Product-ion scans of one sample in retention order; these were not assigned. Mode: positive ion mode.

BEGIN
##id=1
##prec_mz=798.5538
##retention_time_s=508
ProductMz  INTENSITY
796.543  69
795.541  61
664.454  63
608.387  61
551.320  98
496.268  73
197.108  53
138.115  56
137.109  466
136.110  999
136.037  51
136.019  78
134.096  269
121.088  91
END

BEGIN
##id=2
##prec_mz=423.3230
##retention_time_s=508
ProductMz  INTENSITY
423.322  999
408.295  284
407.290  257
378.010  167
352.673  247
324.657  174
312.128  184
291.083  434
285.272  190
271.065  167
249.950  227
187.109  164
181.869  207
159.068  160
END

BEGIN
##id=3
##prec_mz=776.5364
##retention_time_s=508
ProductMz  INTENSITY
663.455  354
609.390  247
608.395  434
607.388  580
552.334  214
551.325  547
496.262  380
495.261  999
440.204  250
439.201  841
383.139  205
114.088  268
109.075  244
108.082  241
END

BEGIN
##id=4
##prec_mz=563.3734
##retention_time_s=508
ProductMz  INTENSITY
563.373  999
561.415  213
561.386  223
561.353  216
560.384  155
553.374  136
523.331  142
494.294  133
451.307  142
347.188  136
310.330  130
185.107  158
166.937  130
85.983  158
END

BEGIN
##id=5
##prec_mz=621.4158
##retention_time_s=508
ProductMz  INTENSITY
621.418  999
619.426  283
618.904  104
618.731  117
618.468  106
595.471  112
583.381  101
581.358  109
579.464  101
555.483  109
380.778  106
323.185  130
311.295  101
94.073  101
END

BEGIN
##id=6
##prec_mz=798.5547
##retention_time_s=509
ProductMz  INTENSITY
795.550  72
607.393  109
495.259  112
467.320  73
440.209  68
439.203  90
383.132  72
138.102  88
137.106  362
136.112  999
136.021  96
135.099  98
134.093  228
133.075  89
END

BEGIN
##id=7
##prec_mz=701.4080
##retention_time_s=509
ProductMz  INTENSITY
701.406  999
699.507  335
657.486  387
648.910  231
632.341  260
552.415  294
541.346  294
525.323  260
513.443  208
386.282  300
377.256  260
189.071  248
147.113  243
122.103  266
END

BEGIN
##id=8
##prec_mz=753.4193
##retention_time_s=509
ProductMz  INTENSITY
750.833  103
709.382  150
702.111  101
687.426  196
686.436  500
685.431  999
681.469  121
663.471  166
647.419  200
535.296  123
495.266  225
219.180  111
94.092  111
94.063  688
END

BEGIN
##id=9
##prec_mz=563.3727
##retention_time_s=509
ProductMz  INTENSITY
563.374  999
561.518  111
561.393  269
561.355  214
561.334  113
560.858  134
547.844  145
541.351  116
523.305  129
474.079  116
467.807  145
417.218  134
379.684  127
198.099  113
END

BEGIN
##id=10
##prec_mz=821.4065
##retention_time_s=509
ProductMz  INTENSITY
765.520  82
687.458  97
686.439  321
685.436  999
486.335  99
271.150  82
164.149  196
162.126  443
161.143  116
161.105  286
160.131  142
160.112  83
158.096  996
156.050  90
END

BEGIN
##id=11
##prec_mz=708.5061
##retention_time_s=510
ProductMz  INTENSITY
706.977  301
706.456  407
706.342  270
705.510  243
690.415  270
687.474  307
669.462  259
663.442  338
661.478  254
649.427  470
551.328  418
439.201  999
147.089  301
126.916  275
END

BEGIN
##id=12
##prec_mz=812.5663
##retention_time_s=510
ProductMz  INTENSITY
685.429  249
637.421  87
608.387  113
154.092  78
152.131  87
152.104  159
151.123  141
150.126  999
149.125  77
148.112  122
148.090  117
147.090  272
146.161  89
84.001  92
END

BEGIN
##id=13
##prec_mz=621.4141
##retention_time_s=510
ProductMz  INTENSITY
621.417  999
619.378  297
617.419  144
589.908  167
579.412  134
464.322  144
442.145  160
400.259  144
359.210  194
355.253  130
329.192  150
297.166  134
166.108  130
155.086  190
END

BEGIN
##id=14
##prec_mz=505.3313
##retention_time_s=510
ProductMz  INTENSITY
505.333  999
502.421  183
502.345  134
497.215  137
439.208  150
411.103  171
312.807  134
295.901  95
249.179  104
246.128  171
147.121  137
141.093  110
95.047  137
93.068  159
END

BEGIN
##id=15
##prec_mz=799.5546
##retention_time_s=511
ProductMz  INTENSITY
796.533  94
757.353  51
607.389  79
551.323  91
495.259  147
467.312  74
138.109  74
138.090  72
137.108  168
136.110  999
134.092  72
130.932  57
121.080  51
104.061  51
END

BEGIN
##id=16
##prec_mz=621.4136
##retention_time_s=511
ProductMz  INTENSITY
621.413  999
619.781  89
619.444  126
619.402  173
604.407  119
601.055  119
584.492  87
583.400  92
583.325  87
514.896  129
460.056  92
399.316  89
340.357  92
240.951  99
END

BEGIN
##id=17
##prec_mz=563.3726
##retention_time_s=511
ProductMz  INTENSITY
563.375  999
561.394  308
561.363  155
560.491  100
526.007  102
490.307  93
461.209  95
452.175  104
450.203  114
449.230  114
393.165  121
337.097  109
302.169  114
135.117  104
END

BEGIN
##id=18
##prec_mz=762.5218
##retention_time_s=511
ProductMz  INTENSITY
749.470  264
725.385  576
663.455  523
607.426  497
607.414  380
607.382  724
552.333  396
551.321  370
529.157  312
496.259  560
495.269  682
440.206  708
439.202  999
102.127  259
END

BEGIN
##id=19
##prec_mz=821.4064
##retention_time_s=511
ProductMz  INTENSITY
686.431  199
685.440  347
607.400  120
163.128  68
162.127  134
161.107  196
161.077  66
159.102  115
158.096  999
146.084  65
145.885  65
137.137  64
106.950  68
96.086  62
END

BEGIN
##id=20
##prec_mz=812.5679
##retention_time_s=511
ProductMz  INTENSITY
663.454  118
552.321  125
250.069  95
152.123  132
151.127  228
150.127  999
150.095  122
149.107  115
148.111  301
147.093  277
145.088  90
135.100  177
122.097  91
117.056  86
END

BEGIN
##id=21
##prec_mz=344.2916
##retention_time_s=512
ProductMz  INTENSITY
344.293  999
329.264  217
328.260  604
314.245  112
302.720  95
244.168  164
231.159  79
230.156  83
216.133  93
206.132  91
202.154  84
190.157  103
172.139  98
143.076  96
END

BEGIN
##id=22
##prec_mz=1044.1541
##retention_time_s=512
ProductMz  INTENSITY
720.369  116
693.903  149
693.408  318
692.910  400
692.411  689
691.912  808
691.413  999
666.310  138
663.441  147
662.425  150
648.421  238
647.417  164
385.299  127
383.281  120
END

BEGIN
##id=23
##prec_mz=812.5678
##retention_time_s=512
ProductMz  INTENSITY
809.538  80
735.488  72
553.337  80
496.251  72
439.218  125
152.113  123
151.128  759
150.127  999
149.112  198
148.109  445
147.087  195
135.105  101
134.089  80
121.089  80
END

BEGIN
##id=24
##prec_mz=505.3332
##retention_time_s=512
ProductMz  INTENSITY
505.338  999
503.285  138
502.337  196
489.435  176
487.293  138
484.344  142
456.418  134
427.314  130
399.018  234
331.210  146
170.116  205
166.162  205
130.068  138
126.983  150
END

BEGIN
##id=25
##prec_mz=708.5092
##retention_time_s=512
ProductMz  INTENSITY
706.943  293
706.115  379
647.430  396
647.394  293
609.409  362
607.388  356
596.327  264
551.319  678
496.269  287
495.266  368
439.203  999
278.917  310
251.046  316
233.146  276
END

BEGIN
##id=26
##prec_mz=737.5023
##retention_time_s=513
ProductMz  INTENSITY
737.505  999
735.493  208
693.430  330
672.258  204
648.441  230
640.385  208
607.380  305
552.343  327
551.328  271
496.284  308
495.258  520
476.140  197
439.208  531
237.129  212
END

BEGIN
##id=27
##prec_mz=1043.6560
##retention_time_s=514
ProductMz  INTENSITY
1041.191  101
752.338  93
720.392  108
706.359  92
693.923  152
693.411  107
692.914  428
692.409  428
691.917  483
691.418  999
648.419  152
647.424  204
385.289  87
230.117  86
END

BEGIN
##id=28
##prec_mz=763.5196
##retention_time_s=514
ProductMz  INTENSITY
727.377  240
726.375  383
725.372  933
709.341  260
607.396  418
551.322  999
496.270  314
495.268  387
454.969  252
440.197  271
439.202  639
369.220  248
363.168  260
102.127  476
END

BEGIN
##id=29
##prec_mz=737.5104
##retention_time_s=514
ProductMz  INTENSITY
735.497  604
723.366  382
722.378  426
669.428  375
648.417  382
607.391  585
556.146  363
552.336  369
551.332  693
496.266  420
495.266  999
440.205  445
439.201  566
383.134  477
END

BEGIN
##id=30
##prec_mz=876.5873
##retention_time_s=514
ProductMz  INTENSITY
686.443  175
439.166  143
217.103  999
216.130  192
215.122  619
214.157  500
214.114  184
213.139  616
213.110  281
211.213  186
189.230  146
189.198  157
170.100  151
164.008  146
END

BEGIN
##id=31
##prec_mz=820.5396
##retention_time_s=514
ProductMz  INTENSITY
818.202  96
816.052  110
687.439  123
686.436  439
685.430  999
486.362  123
164.141  170
162.126  227
161.108  850
161.032  98
159.097  153
158.094  942
147.109  120
129.055  110
END

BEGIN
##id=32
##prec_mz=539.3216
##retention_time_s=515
ProductMz  INTENSITY
539.325  179
537.392  317
537.332  371
499.291  215
498.283  435
497.277  999
444.207  128
442.214  227
441.212  557
430.253  144
305.288  147
285.814  118
269.975  154
210.031  135
END

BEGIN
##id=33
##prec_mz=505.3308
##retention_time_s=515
ProductMz  INTENSITY
505.333  999
503.327  187
503.266  236
443.105  280
405.241  192
402.217  203
384.150  181
325.814  241
319.141  220
295.238  192
243.109  230
155.067  236
149.132  318
133.102  263
END

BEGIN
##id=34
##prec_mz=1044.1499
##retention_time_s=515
ProductMz  INTENSITY
722.386  214
721.371  179
720.371  228
693.410  436
692.905  598
692.412  943
691.914  999
691.414  820
664.331  226
662.440  240
648.426  366
647.416  206
385.306  189
383.277  191
END

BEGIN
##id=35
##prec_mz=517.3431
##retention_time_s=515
ProductMz  INTENSITY
515.402  239
515.355  478
514.440  337
514.411  223
419.239  288
373.258  212
364.176  353
363.163  999
340.189  239
315.217  239
307.108  722
285.757  255
251.045  988
197.112  244
END

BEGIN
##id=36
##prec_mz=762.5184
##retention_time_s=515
ProductMz  INTENSITY
725.372  202
663.478  222
608.411  311
608.379  311
607.390  380
552.323  230
551.325  469
496.262  336
495.265  999
439.198  914
383.142  396
250.126  218
102.127  659
94.066  259
END

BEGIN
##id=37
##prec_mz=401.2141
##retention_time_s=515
ProductMz  INTENSITY
386.064  460
384.322  460
353.683  411
352.685  999
324.145  431
278.113  460
278.070  431
264.042  558
256.159  470
246.098  450
233.052  529
213.115  480
191.141  401
175.013  490
END

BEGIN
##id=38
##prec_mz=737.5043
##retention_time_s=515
ProductMz  INTENSITY
737.497  999
735.980  251
735.480  377
669.418  281
649.442  377
649.408  266
648.465  251
648.419  432
647.425  367
551.329  402
495.261  442
487.302  266
439.200  427
307.117  251
END

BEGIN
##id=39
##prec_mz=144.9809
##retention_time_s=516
ProductMz  INTENSITY
138.104  339
133.953  321
131.962  999
123.959  722
122.965  277
121.966  731
105.960  143
103.954  687
END

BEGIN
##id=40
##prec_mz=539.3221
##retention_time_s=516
ProductMz  INTENSITY
537.333  359
537.238  288
529.758  316
499.299  295
498.282  611
497.272  999
496.417  352
443.230  352
442.215  460
441.200  280
419.174  402
415.112  323
265.127  302
149.127  288
END

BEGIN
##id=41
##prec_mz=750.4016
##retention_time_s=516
ProductMz  INTENSITY
712.376  151
711.378  380
710.385  486
709.377  766
696.333  169
695.354  127
693.354  189
691.918  169
686.431  334
685.433  999
677.325  125
647.414  113
631.418  117
228.152  109
END

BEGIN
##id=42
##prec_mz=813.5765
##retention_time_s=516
ProductMz  INTENSITY
811.555  124
685.439  118
612.411  118
495.268  130
409.265  112
155.054  112
154.089  149
151.126  447
150.126  999
150.090  108
150.064  114
148.111  206
147.090  184
121.094  106
END

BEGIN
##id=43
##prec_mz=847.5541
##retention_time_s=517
ProductMz  INTENSITY
845.901  183
845.582  400
844.709  234
844.575  448
686.432  271
685.425  657
439.202  211
189.136  400
188.143  268
188.102  277
187.120  257
186.124  365
186.096  274
185.107  999
END

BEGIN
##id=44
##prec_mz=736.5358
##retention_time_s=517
ProductMz  INTENSITY
733.552  512
732.986  456
720.368  400
693.413  376
685.425  392
663.447  424
648.412  448
647.480  464
647.445  456
647.405  703
545.379  431
495.257  999
351.217  376
125.097  384
END

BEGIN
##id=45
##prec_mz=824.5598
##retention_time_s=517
ProductMz  INTENSITY
822.903  182
789.854  166
774.015  161
686.440  598
685.431  737
166.154  212
165.141  187
164.143  507
164.105  199
163.130  240
162.126  517
161.105  999
158.093  414
108.956  164
END

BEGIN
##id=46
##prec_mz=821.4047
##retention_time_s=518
ProductMz  INTENSITY
779.790  79
737.504  74
687.431  75
686.440  363
685.434  999
489.329  73
415.798  81
208.077  71
162.124  135
161.107  387
159.099  237
158.093  686
103.087  79
47.937  73
END

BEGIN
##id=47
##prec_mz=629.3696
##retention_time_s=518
ProductMz  INTENSITY
629.372  999
627.270  168
626.400  165
524.352  127
503.337  144
413.290  137
397.310  127
387.234  127
365.249  148
347.222  247
345.204  158
285.017  127
134.089  130
76.107  172
END

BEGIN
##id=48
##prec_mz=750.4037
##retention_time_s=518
ProductMz  INTENSITY
721.404  104
713.398  120
712.381  229
711.377  429
710.380  494
709.381  999
709.288  139
696.353  147
695.339  221
694.362  113
693.343  175
687.436  135
686.438  232
685.430  624
END

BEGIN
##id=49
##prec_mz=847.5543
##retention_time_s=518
ProductMz  INTENSITY
846.026  219
845.577  438
845.081  226
844.086  241
685.437  416
187.127  273
187.100  241
186.125  711
186.105  328
185.109  999
184.167  215
184.111  441
182.153  219
94.859  208
END

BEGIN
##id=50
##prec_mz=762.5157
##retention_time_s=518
ProductMz  INTENSITY
760.499  651
725.388  491
663.455  375
607.391  999
552.331  574
551.327  497
496.264  414
495.264  739
441.255  353
439.205  601
383.135  453
327.076  359
102.126  541
100.115  348
END

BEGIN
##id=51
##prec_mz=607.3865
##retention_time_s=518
ProductMz  INTENSITY
605.430  644
496.311  325
495.267  999
440.206  402
439.196  609
383.140  461
363.183  313
327.078  952
300.225  313
273.055  260
251.045  461
227.209  248
218.904  290
136.109  260
END

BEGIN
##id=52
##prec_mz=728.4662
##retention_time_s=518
ProductMz  INTENSITY
688.443  25
687.441  115
686.439  534
685.435  999
END

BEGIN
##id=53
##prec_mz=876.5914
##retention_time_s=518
ProductMz  INTENSITY
687.430  169
686.436  134
685.422  226
218.110  178
217.104  689
216.130  136
215.155  226
215.125  443
215.085  200
214.157  751
214.137  310
213.139  999
213.108  158
171.090  171
END

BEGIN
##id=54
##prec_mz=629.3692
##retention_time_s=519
ProductMz  INTENSITY
629.372  999
627.422  75
627.296  71
626.413  145
619.013  75
552.293  68
548.958  75
491.312  87
403.739  77
286.254  70
252.879  87
251.037  66
158.095  90
134.057  71
END

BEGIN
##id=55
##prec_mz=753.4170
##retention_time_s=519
ProductMz  INTENSITY
751.538  140
750.968  142
713.383  172
712.373  299
711.376  738
710.376  959
709.373  879
694.355  160
693.349  162
686.434  748
685.437  999
653.328  237
439.208  128
94.064  725
END

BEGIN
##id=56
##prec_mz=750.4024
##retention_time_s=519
ProductMz  INTENSITY
712.384  268
711.474  72
711.374  417
710.384  512
709.377  999
695.359  139
694.348  242
693.342  169
693.121  69
686.437  170
685.432  359
677.327  64
631.413  67
333.063  63
END

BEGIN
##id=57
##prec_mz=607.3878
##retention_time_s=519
ProductMz  INTENSITY
605.592  238
605.423  583
604.406  281
563.392  259
551.330  254
535.264  243
530.417  292
501.356  243
497.259  248
496.269  648
495.256  999
439.200  459
383.135  626
327.082  362
END

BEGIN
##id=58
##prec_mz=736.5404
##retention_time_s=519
ProductMz  INTENSITY
733.553  999
723.395  720
718.140  604
662.441  848
650.276  569
649.431  744
648.410  767
607.394  790
551.314  639
548.455  674
499.303  604
495.268  836
469.367  581
132.073  720
END

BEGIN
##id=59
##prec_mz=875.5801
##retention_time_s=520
ProductMz  INTENSITY
873.613  186
872.628  171
686.446  177
659.427  180
217.105  932
216.130  464
215.125  477
215.085  324
214.156  968
213.139  999
211.127  367
179.929  177
179.113  177
126.974  180
END

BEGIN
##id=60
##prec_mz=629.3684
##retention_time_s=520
ProductMz  INTENSITY
629.369  999
626.415  86
625.391  65
600.376  66
577.080  73
528.118  68
521.393  69
470.734  82
404.162  75
391.238  66
347.889  83
293.172  63
218.147  79
147.116  65
END

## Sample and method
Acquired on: maXis
Sample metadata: run type: standard; dose: 10 µM; extract: methanol
Data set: NIH Pharmacologically Active Library
Repository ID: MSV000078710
